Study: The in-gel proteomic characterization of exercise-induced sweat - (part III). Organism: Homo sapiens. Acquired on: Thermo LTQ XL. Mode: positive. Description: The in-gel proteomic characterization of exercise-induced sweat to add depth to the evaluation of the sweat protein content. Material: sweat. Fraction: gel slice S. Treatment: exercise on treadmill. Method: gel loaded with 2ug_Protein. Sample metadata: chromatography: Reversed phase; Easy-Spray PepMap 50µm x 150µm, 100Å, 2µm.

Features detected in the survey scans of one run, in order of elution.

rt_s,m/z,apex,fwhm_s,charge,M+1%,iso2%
933,472.910,3.6e3,285,-,-,-
933,816.212,2.4e3,62,-,-,-
940,769.356,5.9e3,114,-,-,-
940,785.322,4.3e3,106,-,-,-
948,572.386,1.0e4,123,-,-,-
948,611.852,7.1e3,481,-,-,-
948,730.462,6.1e3,127,-,-,-
948,773.424,5.7e3,133,-,-,-
948,698.829,3.4e3,52,-,-,-
948,462.970,3.1e3,216,-,-,-
948,472.882,2.6e3,52,-,-,-
955,747.374,1.3e4,106,1,42,-
955,594.368,5.7e3,144,-,-,-
955,492.884,3.3e3,154,-,-,-
955,389.871,3.0e3,130,-,-,-
963,468.909,5.0e3,238,-,-,-
963,426.929,2.8e3,60,-,-,-
970,376.884,7.1e3,283,-,-,-
970,530.879,4.4e3,45,-,-,-
970,614.841,3.3e3,67,-,-,-
970,661.821,3.2e3,45,-,-,-
970,573.865,2.9e3,60,-,-,-
970,403.902,2.2e3,60,-,-,-
977,752.445,5.4e3,127,-,-,-
977,705.223,4.5e3,139,-,-,-
977,767.407,4.3e3,125,-,-,-
977,520.137,3.2e3,545,-,-,-
985,616.271,3.9e3,37,-,-,-
985,354.894,3.1e3,166,-,-,-
993,729.460,1.2e4,182,-,-,-
993,756.205,4.5e3,45,-,-,-
993,434.881,3.9e3,265,-,-,-
1000,689.249,9.0e3,176,-,-,-
1000,563.745,8.4e3,230,-,-,-
1000,583.287,7.8e3,154,-,-,-
1000,825.227,2.7e3,109,-,-,-
1007,809.260,9.6e3,139,-,-,-
1007,411.944,4.4e3,291,-,-,-
1007,584.260,4.1e3,154,-,-,-
1007,903.248,3.5e3,97,-,-,-
1007,651.305,3.5e3,102,-,-,-
1007,510.819,2.8e3,147,-,-,-
1015,626.248,1.3e4,119,-,-,-
1015,803.242,1.3e4,146,1,24,-
1015,598.248,1.1e4,117,-,-,-
1015,620.230,1.1e4,119,-,-,-
1015,939.217,7.0e3,124,-,-,-
1015,674.289,5.5e3,154,-,-,-
1015,414.914,3.4e3,222,-,-,-
1015,622.288,3.2e3,82,-,-,-
1015,563.072,2.6e3,124,-,-,-
1022,624.350,1.1e4,169,-,-,-
1022,569.248,5.2e3,154,-,-,-
1022,564.247,4.9e3,200,-,-,-
1022,390.197,4.7e3,127,-,-,-
1022,695.267,4.5e3,139,-,-,-
1022,559.936,3.5e3,235,-,-,-
1022,933.202,3.0e3,64,-,-,-
1022,446.918,2.7e3,52,-,-,-
1030,553.274,1.2e4,124,-,-,-
1030,431.260,8.7e3,323,-,-,-
1030,655.281,7.0e3,169,-,-,-
1030,646.332,6.1e3,124,-,-,-
1030,605.270,5.6e3,82,-,-,-
1030,945.234,5.3e3,90,-,-,-
1030,438.267,5.2e3,109,-,-,-
1030,465.921,5.0e3,313,-,-,-
1030,580.252,4.2e3,102,-,-,-
1030,828.835,3.6e3,45,-,-,-
1030,486.874,3.6e3,37,-,-,-
1030,460.249,3.4e3,94,-,-,-
1030,440.909,2.9e3,185,-,-,-
1037,767.271,7.1e3,184,-,-,-
1037,775.287,6.1e3,139,-,-,-
1037,372.318,5.2e3,260,-,-,-
1037,487.932,3.9e3,199,-,-,-
1037,616.270,2.9e3,102,-,-,-
1037,481.875,2.5e3,30,-,-,-
1045,385.913,4.4e3,367,-,-,-
1045,613.248,3.9e3,139,-,-,-
1045,477.278,2.7e3,50,-,-,-
1052,1075.192,4.3e3,112,-,-,-
1052,445.944,3.9e3,261,-,-,-
1052,547.842,3.3e3,57,-,-,-
1060,639.311,1.1e4,192,-,-,-
1060,578.125,6.3e3,615,-,-,-
1060,469.825,3.2e3,80,-,-,-
1060,630.781,3.1e3,50,-,-,-
1067,385.218,3.9e3,169,-,-,-
1067,741.194,2.9e3,94,-,-,-
1072,416.285,4.7e3,154,-,-,-
1072,753.306,3.5e3,140,-,-,-
1072,690.253,3.4e3,124,-,-,-
1079,402.245,1.1e4,223,1,35,-
1079,625.323,2.4e3,163,-,-,-
1087,575.312,8.4e3,53,-,-,-
1087,358.065,4.7e3,132,-,-,-
1087,640.314,3.3e3,65,-,-,-
1094,554.278,3.0e3,42,-,-,-
1094,481.875,2.7e3,113,-,-,-
1102,589.354,1.3e4,284,-,-,-
1102,742.332,1.0e4,91,-,-,-
1102,700.344,1.0e4,106,1,35,-
1102,730.305,8.5e3,129,-,-,-
1102,722.326,7.3e3,30,-,-,-
1102,850.307,6.0e3,68,-,-,-
1102,828.325,5.1e3,121,-,-,-
1102,651.143,3.9e3,239,-,-,-
1102,751.280,3.8e3,38,-,-,-
1102,796.333,3.4e3,53,-,-,-
1102,766.281,2.8e3,83,-,-,-
1102,736.803,2.6e3,110,-,-,-
1102,459.933,2.6e3,121,-,-,-
1102,503.855,2.5e3,60,-,-,-
1102,426.929,2.2e3,141,-,-,-
1109,389.238,1.0e4,129,-,-,-
1109,502.322,8.8e3,129,-,-,-
1109,736.314,7.4e3,60,-,-,-
1109,752.287,4.7e3,60,-,-,-
1109,490.053,2.8e3,148,-,-,-
1109,352.942,2.7e3,194,-,-,-
1109,391.910,1.8e3,187,-,-,-
1117,593.156,3.7e3,83,-,-,-
1117,432.084,2.9e3,132,-,-,-
1117,444.940,2.2e3,72,-,-,-
1117,357.049,1.6e3,53,-,-,-
1124,392.856,3.0e3,159,-,-,-
1124,416.286,2.8e3,45,-,-,-
1132,369.940,5.3e3,322,-,-,-
1132,539.285,2.9e3,30,-,-,-
1132,363.907,2.2e3,38,-,-,-
1132,432.925,1.8e3,53,-,-,-
1139,477.915,4.5e3,231,-,-,-
1139,590.357,4.1e3,136,-,-,-
1139,683.288,3.1e3,91,-,-,-
1139,496.844,3.0e3,68,-,-,-
1139,547.843,2.1e3,38,-,-,-
1147,358.874,3.0e3,155,-,-,-
1147,889.231,2.7e3,403,-,-,-
1155,774.306,4.2e3,144,-,-,-
1155,741.194,2.6e3,580,-,-,-
1155,470.905,2.2e3,91,-,-,-
1155,559.228,2.0e3,121,-,-,-
1155,542.864,1.5e3,61,-,-,-
1162,569.824,2.1e3,61,-,-,-
1170,483.932,5.0e3,153,-,-,-
1170,564.764,1.9e3,38,-,-,-
1177,563.073,3.0e3,123,-,-,-
1177,530.328,2.4e3,84,-,-,-
1177,420.991,1.9e3,162,-,-,-
1177,388.886,1.9e3,178,-,-,-
1177,580.121,1.6e3,115,-,-,-
1177,418.032,1.6e3,92,-,-,-
1177,401.238,1.6e3,114,-,-,-
1185,387.951,2.1e3,169,-,-,-
1185,422.906,1.3e3,61,-,-,-
1192,563.257,5.2e3,69,-,-,-
1192,640.316,1.9e3,100,-,-,-
1200,613.890,3.1e3,176,-,-,-
1200,817.211,2.2e3,69,-,-,-
1208,731.326,2.3e3,123,-,-,-
1208,413.265,2.2e3,262,-,-,-
1216,725.164,1.7e3,100,-,-,-
1216,388.254,1.5e3,54,-,-,-
1216,354.912,1.3e3,61,-,-,-
1223,689.345,5.4e3,161,-,-,-
1223,357.049,1.7e3,38,-,-,-
1231,742.194,2.1e3,264,-,-,-
1231,653.142,1.8e3,61,-,-,-
1239,399.900,2.3e3,169,-,-,-
1239,518.220,2.2e3,108,-,-,-
1239,362.023,1.9e3,334,-,-,-
1246,567.274,1.3e3,77,-,-,-
1254,491.051,2.1e3,256,-,-,-
1254,390.241,1.1e3,54,-,-,-
1262,359.063,1.5e3,93,-,-,-
1262,758.295,1.5e3,47,-,-,-
1262,352.897,1.3e3,69,-,-,-
1269,376.193,5.4e3,47,-,-,-
1277,489.276,6.9e3,47,-,-,-
1277,535.264,6.9e3,31,2,36,-
1277,545.266,6.0e3,47,-,-,-
1277,380.212,5.7e3,47,-,-,-
1277,447.098,2.3e3,187,-,-,-
1277,484.066,1.9e3,102,-,-,-
1277,374.079,1.9e3,202,-,-,-
1277,610.184,1.6e3,140,-,-,-
1285,722.824,5.3e3,39,-,-,-
1293,583.354,4.5e3,78,-,-,-
1301,736.316,2.0e3,70,-,-,-
1301,370.881,1.8e3,233,-,-,-
1308,772.336,7.2e3,31,1,30,-
1308,679.639,2.5e3,70,-,-,-
1308,444.043,1.4e3,117,-,-,-
1316,566.223,2.5e3,31,-,-,-
1316,817.211,2.1e3,210,-,-,-
1316,743.193,1.3e3,94,-,-,-
1324,972.425,7.8e3,39,-,-,-
1324,445.036,2.2e3,133,-,-,-
1324,459.004,2.1e3,172,-,-,-
